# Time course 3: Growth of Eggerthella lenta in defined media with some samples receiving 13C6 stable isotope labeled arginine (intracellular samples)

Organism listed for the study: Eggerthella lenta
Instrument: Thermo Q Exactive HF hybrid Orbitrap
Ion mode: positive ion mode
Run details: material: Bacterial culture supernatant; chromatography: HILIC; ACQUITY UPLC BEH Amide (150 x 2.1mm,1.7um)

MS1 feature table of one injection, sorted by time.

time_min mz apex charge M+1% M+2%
3.93 214.049 4.5e4 - - -
3.93 214.311 4.5e4 - - -
3.93 233.122 4.1e4 - - -
3.93 184.540 3.1e4 - - -
3.93 128.963 2.7e4 - - -
3.94 196.220 7.4e4 - - -
3.94 200.074 3.8e4 - - -
3.94 198.236 3.2e4 - - -
3.94 337.121 2.9e4 - - -
3.95 141.953 1.7e5 - - -
3.95 114.128 1.5e5 - - -
3.95 182.975 1.3e5 - - -
3.95 106.050 2.7e4 - - -
3.95 217.083 2.7e4 - - -
3.95 200.185 2.7e4 - - -
3.96 197.168 1.1e5 - - -
3.97 214.031 2.5e5 1 12 -
3.97 214.977 9.2e4 - - -
3.97 213.207 9.0e4 - - -
3.97 77.999 4.8e4 - - -
3.97 343.212 4.1e4 - - -
3.97 146.097 3.9e4 - - -
3.98 144.989 5.6e4 - - -
3.98 246.243 3.4e4 - - -
3.99 142.000 4.3e4 - - -
3.99 198.133 3.0e4 - - -
3.99 320.884 2.7e4 - - -
4.00 225.205 3.2e4 - - -
4.01 217.098 5.6e4 - - -
4.01 371.316 3.5e4 - - -
4.01 482.405 2.8e4 - - -
4.02 214.123 8.7e4 - - -
4.02 109.076 3.2e4 - - -
4.02 195.401 2.7e4 - - -
4.02 139.992 2.6e4 - - -
4.04 190.144 5.0e4 - - -
4.04 140.967 4.4e4 - - -
4.04 118.069 2.7e4 - - -
4.05 214.033 2.6e5 1 15 -
4.05 197.168 9.8e4 - - -
